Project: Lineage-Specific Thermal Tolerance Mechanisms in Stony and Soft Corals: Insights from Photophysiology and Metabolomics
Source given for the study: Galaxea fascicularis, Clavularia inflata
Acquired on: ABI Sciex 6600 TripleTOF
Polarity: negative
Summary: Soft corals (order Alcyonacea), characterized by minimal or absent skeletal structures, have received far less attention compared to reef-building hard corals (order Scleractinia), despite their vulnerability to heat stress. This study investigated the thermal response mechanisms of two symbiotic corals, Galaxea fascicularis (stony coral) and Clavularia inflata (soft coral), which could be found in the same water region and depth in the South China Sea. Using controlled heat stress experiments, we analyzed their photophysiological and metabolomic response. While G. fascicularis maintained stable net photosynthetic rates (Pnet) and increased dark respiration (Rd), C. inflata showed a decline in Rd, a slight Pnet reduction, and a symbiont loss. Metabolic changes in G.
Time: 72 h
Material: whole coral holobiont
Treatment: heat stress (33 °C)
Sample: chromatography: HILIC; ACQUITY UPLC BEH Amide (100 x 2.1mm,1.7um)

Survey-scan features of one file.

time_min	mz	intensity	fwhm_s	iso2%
6.89	242.873	5.6e5	7	-
6.90	506.871	7.1e5	13	-
6.90	446.862	5.6e5	11	-
6.91	79.030	4.0e6	2	-
6.94	82.030	2.9e6	5	-
6.96	116.025	2.6e6	5	-
6.98	82.041	4.7e6	7	-
6.98	333.060	1.1e6	3	-
6.99	99.020	9.1e6	9	-
7.02	415.146	8.4e6	3	4
7.02	177.041	1.9e6	41	-
7.03	382.136	6.8e5	3	-
7.03	195.051	5.7e5	10	-
7.03	475.167	5.1e5	3	-
7.04	91.030	6.9e6	22	-
7.04	73.041	8.4e5	192	-
7.06	82.041	4.5e6	4	-
7.06	463.012	5.7e5	71	-
7.07	112.015	3.3e6	11	-
7.07	108.020	2.9e6	76	-
7.07	116.025	2.6e6	7	-
7.08	106.041	6.2e6	11	-
7.08	90.010	1.9e6	12	-
7.09	99.020	9.2e6	4	-
7.09	141.017	5.8e6	17	-
7.09	82.030	3.0e6	9	-
7.09	122.036	1.6e6	3	-
7.11	82.041	4.8e6	6	-
7.11	113.036	1.9e6	21	-
7.13	112.015	3.1e6	3	-
7.14	99.020	9.1e6	9	-
7.14	191.020	3.3e6	3	-
7.14	90.010	1.9e6	16	-
7.14	115.004	7.8e5	4	-
7.16	79.030	4.1e6	9	-
7.17	82.030	2.9e6	3	-
7.18	112.015	3.3e6	3	-
7.19	82.041	4.9e6	6	-
7.19	109.041	1.9e6	12	-
7.20	106.041	5.9e6	23	-
7.22	112.015	3.1e6	3	-
7.23	613.008	5.6e5	72	-
7.26	447.035	9.4e5	79	-
7.29	141.017	5.3e6	11	-
7.29	82.041	4.7e6	3	-
7.31	365.032	1.2e6	101	-
7.33	112.015	3.2e6	11	-
7.33	116.025	2.7e6	7	-
7.34	99.020	9.1e6	7	-
7.34	113.036	1.9e6	11	-
7.34	531.005	6.0e5	74	-
7.35	82.041	4.6e6	5	-
7.35	82.030	2.8e6	9	-
7.35	95.025	1.7e6	118	-
7.35	341.109	9.4e5	3	-
7.37	122.036	1.7e6	18	-
7.38	299.006	1.1e6	115	-
7.41	116.025	2.5e6	4	-
7.42	167.036	6.5e5	147	-
7.43	628.985	5.5e5	70	-
7.47	381.009	7.2e5	77	-
7.48	99.020	8.8e6	8	-
7.48	91.030	6.7e6	13	-
7.48	79.030	4.0e6	13	-
7.48	82.030	2.9e6	5	-
7.49	82.041	4.6e6	7	-
7.50	112.015	3.1e6	6	-
7.50	115.051	2.4e6	5	-
7.50	100.004	1.5e6	7	-
7.51	141.017	5.2e6	28	-
7.51	116.025	2.6e6	5	-
7.51	109.041	1.9e6	7	-
7.51	113.036	1.8e6	5	-
7.51	168.015	1.1e6	96	-
7.54	115.051	2.5e6	5	-
7.54	98.025	2.0e6	13	-
7.55	87.020	4.6e6	10	-
7.55	113.036	2.0e6	22	-
7.55	122.036	1.6e6	17	-
7.57	112.015	3.1e6	7	-
7.60	79.030	3.8e6	8	-
7.60	116.025	2.5e6	13	-
7.61	124.052	2.0e6	5	-
7.62	82.041	4.5e6	5	-
7.62	110.036	4.3e6	100	-
7.64	79.030	3.9e6	3	-
7.68	99.020	9.5e6	6	-
7.68	112.015	3.2e6	5	-
7.69	103.015	2.2e6	43	-
7.73	112.015	3.2e6	3	-
7.73	283.029	2.1e6	177	-
7.74	79.030	3.7e6	3	-
7.74	90.010	1.6e6	7	-
7.78	99.020	9.0e6	3	-
7.78	114.020	1.3e6	19	-
7.79	109.041	1.9e6	19	-
7.83	112.015	3.0e6	5	-
7.83	124.052	1.9e6	13	-
7.85	99.020	9.1e6	8	-
7.85	122.036	1.6e6	11	-
7.87	82.041	4.6e6	9	-
7.87	93.009	4.5e6	13	-
7.87	116.025	2.4e6	6	-
7.87	89.015	1.4e6	41	-
7.87	114.020	1.3e6	3	-
7.88	79.030	3.7e6	5	-
7.88	523.021	7.7e5	100	-
7.91	112.015	3.2e6	5	-
7.91	115.051	2.5e6	8	-
7.91	124.052	2.2e6	7	-
7.93	116.025	2.5e6	9	-
7.93	109.041	1.9e6	19	-
7.95	87.020	4.2e6	11	-
7.95	122.036	1.5e6	31	-
7.96	100.004	1.6e6	29	-
7.98	75.009	1.8e6	21	-
7.99	112.015	3.1e6	4	-
8.00	141.017	5.0e6	12	-
8.02	103.015	2.1e6	8	-
8.03	186.008	8.1e5	135	-
8.04	82.041	4.5e6	5	-
8.05	99.020	9.1e6	9	-
8.05	112.015	3.1e6	20	-
8.05	113.036	1.9e6	27	-
8.05	114.020	1.4e6	15	-
8.07	93.009	4.0e6	6	-
8.07	87.020	3.9e6	3	-
8.07	360.017	7.0e5	136	-
8.08	116.025	2.2e6	4	-
8.09	606.991	8.0e5	87	-
8.09	187.010	7.5e5	170	-
8.10	374.992	1.1e6	114	-
8.12	87.020	3.9e6	15	-
8.12	115.051	2.4e6	14	-
8.12	124.052	1.9e6	8	-
8.13	425.041	6.0e5	146	-
8.13	159.015	5.1e5	142	-
8.14	184.010	5.2e6	178	-
8.14	202.026	3.4e6	172	-
8.14	343.037	2.7e6	132	-
8.14	441.018	9.3e5	163	-
8.15	99.020	8.8e6	3	-
8.16	82.041	4.7e6	3	-
8.16	75.009	2.0e6	7	-
8.16	218.006	1.2e6	175	-
8.16	591.014	5.4e5	66	-
8.18	359.015	3.2e6	144	-
8.18	103.015	2.1e6	20	-
8.18	301.027	8.0e5	160	-
8.19	124.052	1.7e6	5	-
8.19	100.004	1.7e6	4	-
8.19	174.993	1.4e6	178	-
8.19	118.927	5.1e5	47	-
8.20	195.906	5.2e6	117	-
8.20	501.027	6.5e5	110	-
8.21	75.009	2.0e6	4	-
8.21	126.971	1.6e6	5	-
8.21	192.912	1.6e6	120	-
8.21	196.904	1.5e6	120	-
8.21	114.934	9.0e5	52	-
8.22	117.929	1.8e6	51	-
8.23	185.011	7.5e5	122	-
8.24	114.020	1.3e6	3	-
8.26	99.020	8.8e6	9	-
8.28	114.020	1.4e6	9	-
8.29	79.030	2.6e6	7	-
8.29	75.009	2.1e6	3	-
8.30	98.025	2.2e6	49	-
8.30	203.030	7.2e5	118	-
8.31	126.971	1.7e6	10	-
8.32	100.004	2.0e6	4	-
8.32	116.025	1.9e6	9	-
8.33	75.009	2.1e6	3	-
8.33	124.052	1.7e6	8	-
8.34	507.044	5.3e5	103	-
8.35	82.041	4.5e6	3	-
8.39	112.015	2.9e6	4	-
8.39	75.009	2.3e6	5	-
8.39	79.030	2.3e6	14	-
8.39	345.034	7.4e5	134	-
8.41	103.015	1.6e6	5	-
8.42	99.020	8.7e6	4	-
8.42	126.971	1.6e6	5	-
8.43	82.041	4.7e6	5	-
8.43	100.004	1.8e6	7	-
8.43	103.004	5.2e5	34	-
8.45	87.020	3.4e6	23	-
8.46	112.015	2.8e6	6	-
8.46	122.036	1.1e6	13	-
8.48	114.020	1.4e6	14	-
8.49	113.036	1.6e6	4	-
8.51	99.020	8.8e6	7	-
8.51	82.041	4.6e6	4	-
8.52	126.971	1.5e6	70	-
8.52	1067.890	9.0e5	3	-
8.53	117.929	1.4e6	3	-
8.54	113.036	1.6e6	6	-
8.56	115.051	2.3e6	22	-
8.56	75.009	2.3e6	11	-
8.56	116.025	1.7e6	15	-
8.57	91.030	4.2e6	9	-
8.57	818.263	1.7e6	3	-
8.59	100.004	1.8e6	7	-
8.60	899.289	1.3e6	3	-
8.61	82.030	2.3e6	5	-
8.61	79.030	2.0e6	3	-
8.62	122.036	1.0e6	5	-
8.62	78.959	8.6e5	21	-
8.63	99.020	8.4e6	3	-
8.63	88.015	8.9e5	338	-
8.64	82.041	4.5e6	9	-
8.64	121.030	8.4e5	116	-
8.65	113.036	1.6e6	8	-
8.66	91.030	3.8e6	6	-
8.66	108.020	1.9e6	11	-
8.66	100.004	1.8e6	3	-
8.66	96.970	1.6e6	24	-
8.66	78.959	1.2e6	3	-
8.66	117.929	1.1e6	30	-
8.67	112.015	2.7e6	16	-
8.70	122.036	1.0e6	5	-
8.72	85.007	9.5e5	3	-
8.74	124.052	1.5e6	7	-
8.74	260.963	5.7e5	66	-
8.76	82.030	2.0e6	4	-
8.77	115.051	2.3e6	9	-
8.77	100.004	1.9e6	9	-
8.77	96.970	1.8e6	6	-
8.77	112.999	1.3e6	26	-
8.79	122.036	9.8e5	7	-
8.80	98.025	2.1e6	3	-
8.80	113.036	1.6e6	6	-
8.81	82.041	4.7e6	3	-
8.81	87.020	2.9e6	11	-
8.82	114.020	1.5e6	22	-
8.82	78.959	1.2e6	9	-
8.83	203.023	4.1e6	173	-
8.83	91.030	3.4e6	17	-
8.83	108.020	1.8e6	3	-
8.84	100.004	1.9e6	6	-
8.85	75.009	2.4e6	18	-
8.85	98.025	2.0e6	9	-
8.85	96.970	1.9e6	31	-
8.89	78.959	1.1e6	48	-
8.89	178.960	5.3e5	59	-
8.90	115.051	2.2e6	9	-
8.92	122.036	8.7e5	5	-
8.93	82.041	4.7e6	9	-
8.95	75.009	2.4e6	17	-
8.96	87.020	2.6e6	3	-
8.96	124.052	1.4e6	13	-
8.97	108.020	1.6e6	6	-
9.00	115.051	2.2e6	5	-
9.02	99.020	8.1e6	9	-
9.02	98.025	2.0e6	3	-
9.06	122.036	9.9e5	7	-
9.07	108.020	1.6e6	5	-
9.07	124.052	1.3e6	5	-
9.08	91.030	2.9e6	3	-
9.11	108.020	1.5e6	11	-
9.12	100.004	2.0e6	20	-
9.12	103.015	1.7e6	4	-
9.12	114.020	1.4e6	3	-
9.12	122.036	8.2e5	3	-
9.13	85.006	7.8e5	4	-
9.14	272.883	3.7e6	102	-
9.16	109.041	1.5e6	23	-
9.16	114.020	1.4e6	3	-
9.16	122.036	8.8e5	7	-
9.18	116.929	9.0e6	8	-
9.18	98.025	2.0e6	11	-
9.20	91.030	3.3e6	9	-
9.20	114.020	1.5e6	6	-
9.20	112.999	1.3e6	11	-
9.21	273.883	8.4e5	102	-
9.22	117.929	1.1e6	32	-
9.23	82.041	5.0e6	22	-
9.24	98.025	2.0e6	3	-
9.26	338.893	1.8e6	68	-
9.27	75.009	2.4e6	9	-
9.28	91.030	3.3e6	3	-
9.30	87.020	3.1e6	33	-
9.30	79.030	1.7e6	11	-
9.30	114.020	1.4e6	3	-
9.31	98.025	2.3e6	5	-
9.31	124.052	1.4e6	17	-
9.32	115.051	2.2e6	7	-
9.32	100.004	2.0e6	6	-
9.32	108.020	1.5e6	5	-
9.34	112.015	2.6e6	37	-
9.34	122.036	8.4e5	6	-
9.35	115.051	2.2e6	4	-
9.35	165.019	1.4e6	177	-
9.36	82.041	4.7e6	7	-
9.37	75.009	2.5e6	5	-
9.37	108.020	1.7e6	3	-
9.38	99.020	7.7e6	13	-
9.38	82.030	2.0e6	9	-
9.41	122.036	8.1e5	5	-
9.42	112.015	2.5e6	8	-
9.42	115.051	2.2e6	3	-
9.42	85.006	8.9e5	3	-
9.42	258.927	7.4e5	64	-
9.45	99.020	7.6e6	3	-
9.45	82.041	4.3e6	4	-
9.45	91.030	3.2e6	13	-
9.45	122.036	8.0e5	3	-
9.47	79.030	1.6e6	5	-
9.48	99.020	7.8e6	3	-
9.48	116.929	7.6e6	3	-
9.48	82.041	5.0e6	4	-
9.49	115.051	2.2e6	5	5
9.49	82.030	1.9e6	6	-
9.51	114.020	1.6e6	13	-
9.52	100.004	2.0e6	7	-
9.53	99.020	7.9e6	7	-
9.53	124.052	1.5e6	3	-
9.55	87.020	3.1e6	8	-
9.56	79.030	1.5e6	3	-
9.56	122.036	8.8e5	8	-
9.58	124.052	1.5e6	3	-
9.58	109.041	1.4e6	12	-
9.59	112.015	2.6e6	7	-
9.59	114.020	1.5e6	8	-
9.61	116.929	7.7e6	14	-
9.64	75.009	2.5e6	19	-
9.64	89.024	7.5e5	108	-
9.65	98.025	2.2e6	9	-
9.65	82.030	2.0e6	6	-
9.66	99.020	7.6e6	4	-
9.66	82.041	5.1e6	11	-
9.66	91.030	3.4e6	15	-
9.67	100.004	2.0e6	6	-
9.67	137.941	9.4e5	56	-
9.68	114.020	1.3e6	3	-
9.69	135.945	2.4e6	64	-
9.71	184.938	1.4e6	53	-
9.72	79.030	1.8e6	10	-
9.72	186.934	5.6e5	48	-
9.73	82.041	4.9e6	3	-
9.73	100.004	2.1e6	8	-
9.73	82.030	1.9e6	5	-
9.74	85.006	9.0e5	3	-
9.75	117.929	8.8e5	10	-
9.76	99.020	7.6e6	6	-
9.77	127.948	5.0e5	85	-
9.78	115.051	2.4e6	3	-
9.78	350.861	5.7e5	72	-
9.79	114.020	1.4e6	7	-
9.80	164.035	9.3e5	100	-
9.80	73.041	7.8e5	27	-
9.83	166.984	3.8e6	14	-
9.83	98.025	2.5e6	9	-
9.83	82.030	2.4e6	6	-
9.83	109.041	1.8e6	8	-
9.83	109.004	1.0e6	8	-
9.84	173.958	4.0e6	13	-
9.84	174.955	2.6e6	13	-
9.84	116.025	2.4e6	74	-
9.84	155.947	2.2e6	12	-
9.84	124.052	1.6e6	15	-
9.84	310.902	1.2e6	11	-
9.84	86.025	1.2e6	4	-
9.84	177.041	9.4e5	13	-
9.84	370.869	9.2e5	11	14
9.85	115.051	2.5e6	5	-
9.85	113.036	1.9e6	13	-
9.85	244.961	9.9e5	11	-
9.85	227.006	6.4e5	98	-
9.85	294.888	6.1e5	11	-
9.86	141.017	4.5e6	92	-
9.86	292.892	4.4e6	12	-
9.86	178.984	6.3e5	17	-
9.87	99.020	8.4e6	7	-
9.87	233.924	1.6e6	11	-
9.87	234.922	1.1e6	12	-
9.87	293.891	8.7e5	11	-
9.87	304.928	7.9e5	11	-
9.87	286.911	7.0e5	13	-
9.87	174.962	5.6e5	13	-
9.88	256.961	8.3e5	15	-
9.88	232.979	5.9e5	13	-
9.89	196.994	3.0e6	15	-
9.89	109.004	1.8e6	4	-
9.91	126.971	5.9e6	8	-
9.91	210.932	6.0e5	14	-
9.92	98.025	2.8e6	5	-
9.92	115.051	2.7e6	6	-
9.92	124.052	1.8e6	5	-
9.92	208.935	1.5e6	14	-
9.94	90.010	2.7e6	9	-
9.94	95.025	2.0e6	51	-
9.94	113.036	2.0e6	5	-
9.94	89.015	1.3e6	9	-
9.95	106.041	7.5e6	11	-
9.95	126.971	6.9e6	3	-
9.95	82.041	5.4e6	16	-
9.95	112.015	3.0e6	21	-
9.95	118.005	2.2e6	17	-
9.95	246.981	6.6e5	14	-
